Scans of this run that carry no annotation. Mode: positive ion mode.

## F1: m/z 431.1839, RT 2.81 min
98.9842,"100.00"
103.0387,"3.65"
133.0861,"2.15"
149.0447,"4.00"
208.9527,"8.36"
210.9498,"3.92"
255.0642,"6.40"
263.0466,"15.42"
319.1091,"37.60"
343.0171,"2.59"
361.0241,"5.79"
375.1718,"19.92"
431.1851,"2.24"

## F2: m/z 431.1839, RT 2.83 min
274.1865,"15.80"
318.9420,"4.40"
320.9206,"8.33"
342.9792,"2.37"
368.3412,"2.33"
375.1680,"100.00"
375.9072,"6.70"
385.2139,"6.43"
386.1971,"10.83"
413.2789,"3.12"
422.1890,"2.27"

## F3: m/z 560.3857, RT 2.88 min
323.2349,"13.61"
328.3054,"11.89"
388.4185,"11.21"
431.2022,"19.67"
435.2892,"28.78"
479.4689,"22.24"
487.4494,"21.23"
497.3941,"46.26"
498.5132,"10.90"
502.5227,"10.79"
515.3550,"51.86"
528.3275,"20.73"
542.4001,"100.00"
543.3799,"34.72"

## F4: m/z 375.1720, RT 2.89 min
263.0468,"49.41"
319.1096,"100.00"
375.1725,"51.03"

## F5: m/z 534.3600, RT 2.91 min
319.1102,"2.84"
320.1126,"6.85"
321.1171,"3.71"
375.1726,"15.25"
376.1754,"74.85"
377.1783,"100.00"
432.2372,"29.71"
433.2406,"59.33"
489.3042,"13.76"

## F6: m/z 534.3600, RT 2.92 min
432.2874,"6.75"
433.2406,"17.93"
471.2929,"2.75"
488.2887,"18.05"
489.3046,"100.00"
516.2482,"4.43"
517.2861,"7.57"

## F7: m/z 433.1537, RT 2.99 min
159.0179,"3.18"
215.1112,"9.29"
222.9933,"8.61"
244.9578,"11.87"
279.0588,"22.25"
321.0063,"40.94"
322.9846,"5.56"
335.1433,"18.20"
377.0768,"100.00"
378.0216,"4.00"
388.3175,"2.82"
414.3787,"3.07"
415.2470,"16.52"
416.3466,"11.33"

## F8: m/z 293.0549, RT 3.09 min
197.0118,"37.23"
215.0404,"100.00"
242.9862,"15.65"
260.9779,"92.97"
275.0222,"64.16"

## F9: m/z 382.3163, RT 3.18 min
95.0857,"2.57"
101.0597,"2.53"
103.0755,"100.00"
114.0659,"2.55"
119.0705,"3.80"
126.0223,"3.35"
127.0319,"3.11"
184.0730,"2.48"
185.0979,"81.74"
186.1060,"3.41"
279.1158,"3.70"
338.1895,"20.12"
382.3178,"3.24"

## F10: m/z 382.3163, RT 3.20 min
103.0488,"100.00"
175.0907,"51.17"
292.9674,"2.25"
319.3078,"2.80"
336.7437,"4.77"
337.3461,"17.35"
338.1980,"42.19"
347.2163,"3.05"
364.3218,"15.54"
365.2261,"9.41"

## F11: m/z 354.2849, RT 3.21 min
103.1008,"100.00"
175.0636,"70.41"
228.0765,"2.34"
309.1914,"2.92"
337.2513,"30.52"

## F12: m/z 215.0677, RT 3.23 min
83.0532,"18.19"
97.0125,"9.56"
101.0525,"22.18"
119.0242,"100.00"
137.0057,"3.38"
164.9934,"12.93"
172.1842,"2.20"
183.0284,"4.99"
185.0468,"3.45"
197.0416,"4.54"

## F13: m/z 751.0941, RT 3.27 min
184.0818,"28.59"
500.9700,"11.30"
525.7212,"6.44"
577.5433,"7.17"
605.4217,"7.32"
619.8305,"7.41"
626.0924,"100.00"
677.4711,"5.57"
691.3936,"8.66"
698.3282,"6.89"
705.6857,"5.73"
706.5084,"5.83"
732.6692,"47.90"
733.6473,"36.04"

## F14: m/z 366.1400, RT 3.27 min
106.0866,"2.39"
127.0154,"2.24"
138.0312,"2.99"
152.0469,"17.97"
165.0311,"4.13"
195.0414,"42.14"
206.0574,"6.65"
215.0682,"2.14"
224.0679,"2.76"
256.0938,"3.48"
321.0498,"100.00"

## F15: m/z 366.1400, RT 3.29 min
151.9548,"3.78"
215.0408,"3.77"
256.1093,"6.11"
293.1942,"5.46"
316.0786,"2.66"
321.0660,"100.00"
322.0301,"6.14"
334.1114,"34.72"
348.1540,"11.49"
349.2620,"7.50"

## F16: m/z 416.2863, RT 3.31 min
124.0944,"61.33"
131.0700,"2.34"
133.0859,"100.00"
154.0118,"13.16"
169.9856,"19.18"
177.1119,"31.18"
221.1388,"4.00"
251.9874,"2.91"
283.1746,"4.53"
285.0347,"7.48"
299.0634,"26.71"
327.2023,"4.83"
371.2276,"33.47"

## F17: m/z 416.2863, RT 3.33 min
123.9704,"2.10"
252.0354,"2.27"
253.0404,"3.52"
268.9374,"22.46"
291.0662,"3.27"
299.0440,"3.22"
333.9452,"66.21"
334.9162,"4.93"
371.2020,"100.00"
372.2035,"3.21"
398.7418,"10.16"

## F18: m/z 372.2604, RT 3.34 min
170.0328,"23.60"
225.0617,"2.95"
226.1358,"30.27"
260.1816,"8.49"
290.0533,"11.39"
291.0754,"5.28"
309.1985,"2.98"
312.1019,"4.28"
313.0954,"12.56"
327.1920,"100.00"
328.2224,"8.95"
354.2227,"5.08"
355.2516,"8.75"
356.1171,"4.94"

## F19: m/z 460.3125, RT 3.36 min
257.1029,"8.09"
296.0147,"27.49"
296.9417,"8.70"
313.0678,"100.00"
314.0066,"13.40"
343.1711,"8.23"
377.9586,"34.08"
378.9199,"67.82"
384.0343,"10.99"
400.0854,"8.03"
415.2447,"54.93"
416.0748,"8.76"
442.2219,"9.74"
443.2986,"10.43"

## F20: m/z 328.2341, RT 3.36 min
98.9843,"21.83"
104.9924,"12.95"
133.0862,"6.42"
134.0182,"7.09"
164.9204,"73.68"
169.9857,"65.67"
176.0396,"9.77"
180.8941,"31.01"
196.0203,"100.00"
196.9834,"28.12"
197.0248,"5.69"
246.0762,"6.07"
246.9239,"9.07"
262.9812,"5.65"

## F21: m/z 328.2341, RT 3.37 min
167.0703,"7.12"
169.9816,"10.63"
196.9517,"9.28"
246.0025,"26.37"
246.8723,"41.60"
251.0045,"24.44"
251.9814,"20.02"
252.9662,"33.96"
263.0032,"8.13"
268.1373,"11.95"
283.1512,"100.00"
284.0620,"9.97"
310.1987,"9.06"
311.2156,"16.87"

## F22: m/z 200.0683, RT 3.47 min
98.9614,"11.25"
113.9850,"5.95"
114.9837,"5.67"
114.9869,"5.61"
116.9718,"19.96"
117.9749,"9.37"
131.9953,"6.11"
134.9585,"6.74"
140.9948,"52.46"
157.9744,"63.41"
158.9785,"99.76"
175.9848,"17.28"
176.9890,"24.19"
200.0684,"100.00"

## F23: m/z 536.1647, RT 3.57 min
147.0652,"4.06"
149.0447,"57.18"
167.0551,"9.19"
221.0839,"12.38"
223.0633,"8.76"
225.0422,"3.02"
239.0952,"6.11"
281.0509,"83.74"
299.0615,"100.00"
326.9651,"6.71"
341.0175,"10.02"
344.9757,"22.30"
359.0282,"14.75"
415.0363,"47.85"

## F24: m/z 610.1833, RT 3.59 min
149.0446,"15.62"
167.0551,"2.82"
221.0839,"26.56"
225.0427,"2.44"
239.0945,"12.00"
266.9988,"5.63"
281.0510,"15.43"
285.0094,"31.03"
299.0616,"17.70"
344.9766,"5.13"
355.0694,"100.00"
400.9835,"12.02"
415.0366,"9.90"
418.9944,"6.15"

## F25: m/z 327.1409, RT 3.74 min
89.1229,"10.06"
133.0215,"33.96"
174.9837,"8.63"
177.1637,"15.78"
185.1674,"5.50"
221.0928,"15.69"
239.2054,"8.95"
250.9440,"100.00"
253.1982,"3.40"
265.0926,"4.12"
269.0622,"23.72"
283.2788,"6.72"
309.1484,"18.57"
318.2151,"5.08"

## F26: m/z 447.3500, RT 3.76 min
85.1153,"15.31"
99.1133,"10.31"
141.0535,"59.28"
141.9428,"3.38"
149.0117,"5.71"
263.2132,"3.51"
288.0363,"8.16"
289.1227,"100.00"
307.1920,"26.71"
343.1320,"6.77"
415.3149,"2.89"
429.2449,"9.25"
430.3115,"22.47"
431.1123,"90.87"

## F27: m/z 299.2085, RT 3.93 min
155.1018,"11.48"
198.1644,"100.00"
210.1970,"3.98"
215.1526,"10.05"
239.1613,"7.70"
240.2069,"4.22"
253.2563,"8.82"
254.1757,"5.11"
255.1457,"7.98"
256.2147,"15.23"
263.1768,"8.17"
267.1472,"10.85"
271.2499,"7.34"
281.1863,"56.35"

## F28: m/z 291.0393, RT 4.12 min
137.1270,"2.36"
151.1202,"2.86"
158.9589,"17.55"
213.0115,"85.64"
213.9673,"3.69"
249.1572,"2.92"
259.0212,"100.00"
273.2006,"15.98"
274.0547,"2.31"

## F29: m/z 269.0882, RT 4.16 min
109.1286,"2.44"
123.1335,"2.35"
125.0562,"3.73"
137.0612,"18.54"
205.1993,"5.90"
209.2376,"2.34"
223.1868,"3.74"
233.2106,"10.57"
237.1772,"3.21"
251.1924,"100.00"

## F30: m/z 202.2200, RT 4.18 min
112.9835,"4.02"
114.1058,"11.77"
116.1335,"3.69"
142.1613,"100.00"
142.9238,"10.97"
147.0716,"2.49"
157.1037,"9.25"
160.0013,"15.66"
160.9586,"24.87"
162.0494,"7.92"
170.1061,"9.20"
174.0693,"3.75"
184.0919,"31.49"
185.1981,"54.64"

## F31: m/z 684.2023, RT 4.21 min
149.0446,"30.49"
167.0555,"5.14"
221.0841,"42.87"
225.0425,"36.77"
239.0946,"19.73"
281.0500,"11.39"
285.0098,"23.17"
299.0614,"19.54"
341.0174,"74.07"
355.0692,"63.72"
359.0283,"100.00"
400.9836,"11.81"
418.9915,"5.52"
429.0873,"36.21"

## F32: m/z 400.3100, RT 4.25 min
129.0481,"8.42"
255.2450,"30.40"
256.1700,"42.24"
265.2819,"7.93"
274.2041,"8.48"
300.2539,"9.93"
301.2137,"30.86"
319.3002,"40.45"
337.2687,"100.00"
355.2063,"37.26"
356.1540,"10.69"
368.1717,"12.23"
382.3481,"52.00"
383.3414,"33.30"

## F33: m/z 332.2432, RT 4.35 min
85.0368,"55.54"
86.0973,"8.05"
103.0766,"6.71"
145.0277,"55.15"
146.0235,"13.91"
153.1016,"23.84"
154.1956,"8.27"
171.2076,"12.37"
172.1440,"8.69"
255.2581,"31.13"
256.1616,"35.90"
273.1734,"100.00"
274.1805,"81.34"
315.2499,"14.57"

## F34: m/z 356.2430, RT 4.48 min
85.0193,"10.88"
135.0430,"58.35"
153.1429,"20.28"
177.1470,"27.88"
212.9793,"32.96"
227.1685,"19.70"
269.0519,"18.19"
293.2328,"41.75"
297.2075,"29.88"
311.1403,"100.00"
314.9738,"17.70"
338.2039,"41.89"
339.2793,"23.29"
356.2471,"74.51"

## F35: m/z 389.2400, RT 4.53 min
185.0671,"10.55"
199.1490,"18.66"
210.9746,"2.98"
243.1383,"18.27"
279.1631,"2.91"
288.1879,"100.00"
300.2665,"2.91"
314.1699,"6.52"
326.2224,"4.62"
344.2096,"8.69"
346.3048,"3.29"
357.3644,"13.68"
371.1948,"15.61"
372.3046,"6.61"

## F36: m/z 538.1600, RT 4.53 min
149.0448,"100.00"
151.0417,"24.04"
167.0555,"19.37"
281.0511,"63.57"
282.0512,"29.61"
283.0485,"60.89"
299.0617,"77.44"
300.0614,"31.98"
301.0587,"94.14"
328.9622,"17.82"
344.9769,"16.76"
346.9740,"46.26"
361.0257,"16.87"
417.0342,"27.91"

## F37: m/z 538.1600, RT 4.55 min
281.0143,"10.85"
282.0432,"5.12"
283.0089,"11.99"
475.2008,"2.36"
505.1214,"40.97"
520.1667,"10.07"
521.1548,"100.00"
521.9488,"2.77"

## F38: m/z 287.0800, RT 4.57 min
175.1495,"4.53"
177.0587,"100.00"
178.1355,"3.77"
189.1212,"4.73"
205.0840,"3.85"
223.0413,"3.60"
227.1354,"10.74"
231.2239,"6.67"
241.0082,"3.68"
242.1395,"6.66"
255.1710,"7.79"
257.1371,"4.06"
269.2065,"34.81"
270.2085,"19.52"

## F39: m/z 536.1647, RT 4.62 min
147.0653,"5.18"
149.0448,"56.84"
167.0551,"11.49"
221.0839,"12.20"
223.0634,"10.48"
225.0428,"3.62"
239.0946,"5.41"
281.0510,"82.08"
299.0616,"100.00"
326.9650,"8.63"
341.0178,"12.44"
344.9761,"23.27"
359.0284,"14.55"
415.0364,"48.58"

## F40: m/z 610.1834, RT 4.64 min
149.0448,"15.95"
167.0555,"3.10"
221.0842,"27.54"
239.0944,"14.39"
266.9991,"5.68"
281.0510,"15.64"
285.0095,"30.03"
299.0614,"19.07"
344.9759,"4.07"
355.0695,"100.00"
400.9845,"11.83"
415.0365,"10.85"
418.9948,"6.88"
425.3265,"7.78"

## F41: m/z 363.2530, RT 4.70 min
99.0795,"46.51"
149.0018,"17.77"
247.0497,"100.00"
265.2267,"14.10"
300.2066,"4.66"
305.0960,"3.58"
317.2782,"4.36"
318.2492,"4.02"
319.2014,"4.01"
321.7079,"6.41"
327.2012,"8.45"
331.1446,"3.18"
345.2977,"28.64"
346.3031,"7.37"

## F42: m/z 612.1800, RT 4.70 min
149.0447,"20.72"
221.0837,"26.68"
223.0807,"12.62"
239.0945,"14.76"
281.0508,"15.84"
285.0091,"24.73"
287.0060,"20.89"
299.0611,"17.13"
301.0579,"15.67"
355.0694,"65.04"
356.0703,"37.06"
357.0670,"100.00"
402.9819,"13.81"
417.0346,"11.58"

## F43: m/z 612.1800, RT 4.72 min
221.0317,"5.39"
281.1328,"3.37"
282.9886,"3.17"
297.1076,"2.81"
355.0377,"47.66"
356.0870,"33.20"
357.0018,"100.00"
371.1337,"5.22"
373.1646,"8.17"
427.2764,"4.60"
549.5696,"3.65"
579.1434,"12.15"
594.3884,"7.88"
595.2398,"7.51"

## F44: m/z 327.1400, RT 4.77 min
174.9853,"12.34"
250.9820,"100.00"
253.2639,"2.06"
267.1759,"2.76"
269.1349,"9.00"
282.1400,"4.78"
292.1638,"2.52"
295.1819,"2.12"
299.0281,"2.53"
309.1436,"11.25"
310.2250,"3.60"

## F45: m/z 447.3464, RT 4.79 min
85.1024,"18.12"
99.0632,"11.57"
141.0597,"62.65"
149.0085,"7.17"
288.9893,"100.00"
289.6830,"4.17"
307.1441,"29.22"
384.2523,"4.79"
401.2814,"5.42"
402.2676,"3.56"
403.3759,"3.80"
429.2791,"19.65"
431.1009,"70.17"
431.9137,"4.33"

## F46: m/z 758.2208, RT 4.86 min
149.0449,"77.10"
184.0730,"32.57"
221.0836,"37.87"
225.0428,"35.06"
239.0955,"18.23"
281.0509,"77.39"
285.0093,"13.78"
299.0615,"100.00"
341.0174,"44.90"
344.9761,"21.95"
355.0694,"42.92"
359.0286,"65.04"
415.0362,"55.52"
475.0137,"8.87"

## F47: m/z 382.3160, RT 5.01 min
103.0322,"100.00"
175.0707,"57.03"
301.1021,"10.98"
319.2017,"31.18"
320.6871,"5.37"
322.3570,"12.85"
324.2180,"10.42"
336.3315,"9.01"
337.1725,"67.43"
338.1549,"8.25"
346.2195,"5.89"
347.3703,"9.52"
364.3716,"29.00"
365.1584,"21.28"

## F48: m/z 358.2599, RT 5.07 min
81.0347,"16.08"
85.0718,"19.57"
95.0697,"17.07"
137.0563,"48.28"
145.0577,"23.42"
155.0802,"100.00"
161.1505,"11.67"
179.1058,"11.02"
281.2006,"9.02"
295.2094,"17.60"
299.1677,"65.37"
313.1686,"35.39"
340.3026,"9.64"
341.2000,"8.06"

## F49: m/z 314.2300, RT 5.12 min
85.1093,"22.27"
135.0874,"5.31"
153.1522,"7.70"
205.9311,"5.81"
251.2601,"4.19"
254.0924,"5.11"
255.1927,"100.00"
256.1585,"5.11"
269.1538,"50.73"
270.2173,"6.90"
282.2174,"6.45"
283.0182,"3.52"
296.2151,"18.13"
297.1559,"33.79"

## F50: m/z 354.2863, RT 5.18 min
103.0234,"100.00"
175.0799,"65.48"
267.0858,"2.43"
291.3019,"2.55"
309.2773,"17.10"
318.2973,"3.09"
336.2603,"17.57"
337.2498,"41.43"

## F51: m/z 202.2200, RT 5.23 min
113.0911,"3.54"
114.1116,"18.96"
116.1323,"7.87"
142.0984,"100.00"
143.9722,"3.70"
151.1090,"2.90"
156.9592,"2.99"
158.1140,"5.03"
160.0349,"22.44"
160.9680,"56.69"
162.1165,"12.24"
184.1241,"47.24"
185.0695,"60.74"
192.9643,"4.73"

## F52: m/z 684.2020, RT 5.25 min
149.0447,"30.44"
221.0840,"44.56"
223.0628,"6.47"
225.0426,"30.00"
239.0942,"18.57"
281.0514,"14.40"
285.0097,"21.09"
299.0612,"15.64"
341.0174,"67.87"
355.0694,"66.02"
359.0279,"100.00"
400.9841,"11.07"
418.9964,"6.73"
429.0878,"31.30"

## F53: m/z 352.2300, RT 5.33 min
97.1127,"2.24"
99.0854,"2.96"
289.1036,"16.37"
307.1909,"100.00"
334.2749,"10.82"
335.2643,"3.04"

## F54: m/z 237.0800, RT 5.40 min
116.9679,"70.36"
134.9785,"10.45"
152.9890,"2.47"
195.0357,"100.00"
237.0831,"13.54"

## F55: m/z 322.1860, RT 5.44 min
165.0807,"2.93"
176.0223,"3.63"
231.2213,"3.46"
250.0634,"3.39"
262.1550,"6.21"
277.1349,"100.00"
278.1561,"4.83"
278.9334,"3.71"
286.2167,"4.39"
290.2159,"6.93"
294.2632,"2.70"
300.7748,"3.65"
304.1514,"23.91"
305.1283,"17.14"

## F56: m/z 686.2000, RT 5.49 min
221.0859,"6.29"
341.0234,"10.93"
342.0615,"4.53"
343.1412,"10.38"
355.1423,"20.17"
356.1157,"9.68"
357.0870,"14.77"
371.2326,"8.21"
429.1918,"40.82"
430.1656,"39.28"
431.0835,"100.00"
432.0018,"5.73"
668.4700,"11.04"
669.3483,"6.41"

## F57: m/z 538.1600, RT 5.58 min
149.0448,"96.92"
151.0417,"28.59"
167.0552,"19.92"
281.0510,"79.44"
282.0513,"33.72"
283.0485,"88.53"
299.0613,"84.38"
300.0622,"40.75"
301.0586,"100.00"
343.0156,"14.32"
344.9750,"15.37"
346.9733,"31.45"
361.0251,"19.90"
417.0342,"86.08"

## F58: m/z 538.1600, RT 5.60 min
281.0213,"7.45"
282.0701,"4.12"
283.0882,"13.46"
504.5097,"3.74"
505.1630,"33.47"
520.1440,"8.70"
521.1279,"100.00"
521.9697,"2.30"

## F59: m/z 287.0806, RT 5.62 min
177.0606,"100.00"
199.1265,"3.09"
205.0905,"6.35"
227.1207,"11.49"
228.1899,"4.71"
231.1545,"5.80"
241.2426,"5.37"
242.1518,"6.63"
243.0615,"5.08"
255.1671,"7.48"
259.1736,"6.04"
269.0926,"31.08"
270.3118,"15.76"
271.2033,"4.73"

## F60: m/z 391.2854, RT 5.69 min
113.0583,"34.79"
148.9876,"97.71"
166.9673,"21.67"
259.0552,"2.04"
260.0006,"2.57"
261.0744,"27.69"
278.3496,"2.50"
279.1704,"100.00"
328.2817,"2.15"
346.2411,"5.31"
373.3509,"6.76"

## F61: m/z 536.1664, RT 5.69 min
147.0654,"4.92"
149.0448,"61.87"
167.0552,"12.27"
221.0839,"13.53"
223.0634,"10.33"
225.0428,"4.10"
239.0947,"5.42"
281.0510,"82.37"
299.0616,"100.00"
326.9655,"8.15"
341.0176,"11.90"
344.9758,"22.94"
359.0281,"15.25"
415.0364,"48.73"

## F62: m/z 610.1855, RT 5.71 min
149.0446,"16.32"
167.0553,"2.79"
221.0840,"25.76"
239.0944,"13.44"
266.9984,"5.80"
281.0509,"15.59"
285.0093,"29.81"
299.0613,"16.98"
344.9764,"4.35"
355.0693,"100.00"
400.9844,"11.87"
415.0362,"9.36"
418.9953,"6.03"
425.3256,"9.66"

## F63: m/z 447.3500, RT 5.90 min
85.0416,"13.15"
99.0791,"9.66"
141.0886,"56.10"
148.9018,"3.56"
289.0302,"100.00"
307.2904,"33.25"
342.1909,"3.54"
343.0550,"3.69"
384.2351,"10.52"
402.3213,"6.81"
411.1482,"4.35"
429.2628,"20.56"
430.1907,"13.11"
431.0811,"45.92"

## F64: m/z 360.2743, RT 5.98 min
85.0345,"35.06"
103.0022,"3.17"
144.0979,"2.58"
144.9870,"42.92"
163.0948,"10.58"
181.0788,"21.86"
199.1252,"9.71"
283.1577,"53.42"
297.1555,"8.28"
301.1614,"100.00"
302.0413,"2.81"
315.1992,"12.30"
342.1966,"2.28"
343.2202,"3.15"

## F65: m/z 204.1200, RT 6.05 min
85.1133,"9.57"
133.0274,"28.20"
144.9769,"46.00"
163.0069,"6.23"
172.1702,"4.24"
187.1488,"100.00"

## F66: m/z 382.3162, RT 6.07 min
103.0246,"100.00"
175.0980,"62.60"
203.2460,"3.32"
232.1428,"4.37"
276.2455,"4.39"
278.1977,"3.83"
319.1459,"13.66"
322.0146,"4.61"
323.1550,"21.85"
337.1155,"57.37"
347.2355,"3.36"
350.2521,"3.46"
364.2445,"38.01"
365.2895,"12.05"

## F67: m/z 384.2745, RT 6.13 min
121.1299,"12.37"
145.0929,"12.96"
163.1120,"100.00"
175.1740,"27.22"
181.1300,"22.55"
187.0444,"17.33"
205.2203,"23.02"
223.1231,"19.56"
307.1514,"23.42"
325.2088,"19.18"
337.1756,"27.77"
339.1828,"37.29"
366.2397,"18.24"
367.2935,"13.50"

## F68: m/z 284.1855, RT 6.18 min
121.0360,"2.24"
152.0416,"14.31"
155.1155,"2.19"
166.1311,"4.06"
223.9796,"3.98"
239.0814,"100.00"
240.1375,"2.45"
249.2321,"2.71"
256.2621,"8.61"
266.1961,"34.16"
267.1063,"18.93"

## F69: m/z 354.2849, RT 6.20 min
103.0558,"100.00"
175.0510,"65.97"
267.0017,"2.20"
291.2329,"2.75"
309.2190,"6.49"
336.2811,"9.27"
337.2503,"31.32"

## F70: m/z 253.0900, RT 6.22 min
133.0902,"5.34"
135.1143,"4.52"
153.1216,"4.10"
177.0471,"3.86"
189.2091,"4.58"
193.0776,"11.33"
195.0923,"24.69"
197.1372,"6.76"
207.2026,"16.25"
209.1426,"7.42"
211.0019,"14.65"
217.0448,"23.72"
235.1385,"100.00"
246.0688,"4.02"

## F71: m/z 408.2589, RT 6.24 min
97.0950,"14.64"
99.1117,"22.46"
123.0384,"12.37"
133.0723,"10.28"
157.1768,"12.79"
278.2186,"29.37"
334.2682,"18.40"
345.1915,"31.74"
348.2237,"13.42"
350.1007,"10.27"
362.6562,"11.83"
363.2828,"100.00"
390.2441,"79.79"
391.1289,"26.46"

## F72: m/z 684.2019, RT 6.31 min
149.0448,"31.23"
167.0546,"4.66"
221.0840,"37.67"
225.0425,"28.10"
239.0946,"15.59"
281.0509,"13.05"
285.0091,"18.98"
299.0611,"15.26"
341.0176,"69.58"
355.0694,"60.60"
359.0280,"100.00"
400.9839,"11.62"
429.0880,"36.57"
475.0060,"4.89"

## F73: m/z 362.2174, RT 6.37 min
99.0377,"28.96"
148.9751,"30.32"
233.1172,"5.19"
247.1419,"100.00"
265.1399,"28.15"
300.2578,"4.70"
303.1511,"3.66"
305.0797,"3.36"
317.2770,"6.34"
318.1483,"7.03"
320.0608,"4.39"
327.3707,"4.61"
345.2252,"39.92"
346.1186,"8.78"

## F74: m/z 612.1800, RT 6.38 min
149.0446,"22.89"
221.0839,"31.93"
223.0805,"12.25"
239.0940,"15.47"
281.0499,"12.01"
285.0090,"27.20"
287.0061,"19.48"
299.0618,"17.50"
301.0578,"11.65"
355.0695,"64.26"
356.0703,"28.03"
357.0670,"100.00"
402.9808,"15.44"
417.0337,"10.65"

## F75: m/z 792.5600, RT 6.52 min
605.5704,"11.21"
606.5950,"17.00"
607.5829,"100.00"
651.6083,"15.64"
729.2682,"3.24"
774.7611,"4.99"
775.5963,"2.69"

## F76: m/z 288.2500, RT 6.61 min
106.0863,"100.00"
177.0671,"3.76"
178.0706,"13.37"
227.2003,"40.09"
270.2425,"4.73"
288.2525,"30.30"

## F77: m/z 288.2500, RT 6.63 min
106.0446,"100.00"
177.1062,"2.63"
225.1681,"4.10"
226.0457,"2.17"
227.2476,"30.47"
243.1750,"8.39"
270.2031,"16.30"
271.2357,"11.16"

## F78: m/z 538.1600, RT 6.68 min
149.0447,"74.61"
151.0414,"17.60"
167.0554,"17.72"
223.0629,"15.45"
281.0508,"56.45"
282.0510,"27.66"
283.0480,"75.00"
299.0617,"70.07"
300.0617,"36.89"
301.0586,"100.00"
343.0151,"14.32"
346.9728,"24.63"
361.0259,"14.87"
417.0345,"71.83"

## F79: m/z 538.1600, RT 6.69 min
281.0623,"8.89"
282.1153,"5.63"
283.0232,"12.81"
505.1423,"38.45"
520.1039,"8.96"
521.1276,"100.00"

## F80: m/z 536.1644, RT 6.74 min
147.0655,"5.18"
149.0447,"57.32"
167.0551,"10.10"
221.0837,"12.56"
223.0632,"10.60"
225.0426,"4.14"
239.0941,"5.87"
281.0510,"86.87"
299.0615,"100.00"
326.9656,"7.59"
341.0176,"12.62"
344.9760,"25.29"
359.0282,"16.61"
415.0361,"46.09"

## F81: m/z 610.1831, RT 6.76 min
149.0448,"18.48"
167.0551,"3.05"
221.0839,"27.78"
239.0945,"12.13"
266.9987,"5.04"
281.0510,"14.81"
285.0095,"28.10"
299.0616,"19.79"
344.9754,"4.86"
355.0696,"100.00"
400.9844,"11.87"
415.0367,"9.50"
418.9960,"6.76"
425.3263,"8.06"

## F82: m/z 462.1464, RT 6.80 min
123.1084,"2.21"
141.1258,"2.24"
381.2323,"2.00"
399.1786,"6.46"
404.0928,"2.38"
416.1028,"2.15"
417.2260,"12.07"
418.0016,"2.54"
444.4522,"12.82"
445.1602,"100.00"

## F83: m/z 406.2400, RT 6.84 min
123.1087,"18.98"
157.1208,"21.64"
183.1232,"32.50"
187.2159,"27.51"
276.2463,"68.51"
285.1412,"18.70"
325.1064,"38.75"
332.3542,"28.30"
343.3127,"100.00"
348.1833,"17.40"
361.2199,"94.19"
364.1181,"18.73"
388.0980,"96.14"
389.3401,"40.89"

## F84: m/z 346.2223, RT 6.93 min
113.0527,"67.92"
119.1147,"2.44"
165.1183,"2.39"
183.1398,"3.77"
225.1573,"2.62"
226.2075,"6.68"
265.2360,"3.73"
283.2114,"21.02"
286.0723,"2.90"
301.1811,"100.00"
301.9204,"12.46"
304.9794,"2.88"
328.3163,"7.93"
329.2262,"12.18"

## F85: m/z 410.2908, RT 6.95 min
85.0520,"20.57"
99.1335,"15.47"
123.0703,"31.93"
145.0773,"22.65"
189.0662,"55.71"
213.1164,"22.59"
231.1409,"12.85"
311.0347,"13.26"
347.1312,"14.71"
351.1965,"24.03"
365.1152,"100.00"
369.1287,"16.34"
392.1857,"82.00"
393.3103,"41.67"

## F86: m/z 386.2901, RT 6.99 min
85.0768,"16.03"
95.0971,"9.16"
109.0682,"14.07"
144.9846,"21.52"
165.0718,"21.63"
183.0976,"55.96"
189.1933,"12.47"
207.1158,"9.71"
309.3303,"5.69"
323.2526,"13.51"
327.2405,"38.21"
341.3104,"29.61"
368.3353,"10.66"
386.2932,"100.00"

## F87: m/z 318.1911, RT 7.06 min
94.9548,"29.35"
100.9443,"26.89"
113.0598,"100.00"
117.8959,"28.80"
117.9606,"40.74"
184.8878,"38.12"
212.8829,"30.08"
226.2165,"92.69"
275.9767,"95.08"
278.9666,"74.30"
293.9580,"29.47"
307.9057,"32.23"

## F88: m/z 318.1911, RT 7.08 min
113.0610,"22.05"
215.1552,"2.59"
226.2448,"2.18"
255.2016,"9.00"
273.1678,"17.50"
283.2045,"3.73"
300.1267,"14.28"
301.1232,"100.00"

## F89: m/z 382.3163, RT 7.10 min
103.1325,"100.00"
123.0995,"2.46"
175.0216,"58.11"
223.2516,"2.49"
271.2452,"2.27"
306.3162,"2.40"
319.2477,"12.10"
320.9803,"2.40"
324.0007,"2.68"
334.0530,"4.38"
337.2351,"31.81"
348.4001,"2.13"
364.2383,"23.72"
365.2553,"14.07"

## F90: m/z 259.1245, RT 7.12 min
104.0690,"18.97"
105.1264,"16.36"
133.1161,"18.97"
153.0267,"20.00"
185.1332,"15.73"
198.9332,"32.37"
200.9417,"22.23"
213.1333,"23.89"
215.0986,"22.19"
217.1818,"40.45"
218.0379,"51.76"
227.0758,"45.46"
231.1415,"38.75"
241.2495,"100.00"

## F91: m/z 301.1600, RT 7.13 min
145.0852,"3.14"
191.0461,"5.63"
215.2733,"2.99"
236.8647,"3.19"
240.2319,"100.00"
246.2207,"3.68"
258.9010,"8.24"
283.0786,"6.97"
283.1705,"3.81"
283.2097,"6.02"
296.8105,"4.17"

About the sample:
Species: Mus musculus
Mass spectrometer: LTQ Orbitrap Velos
Material: lung
Method: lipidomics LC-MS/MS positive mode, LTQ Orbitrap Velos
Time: 2 days
Project: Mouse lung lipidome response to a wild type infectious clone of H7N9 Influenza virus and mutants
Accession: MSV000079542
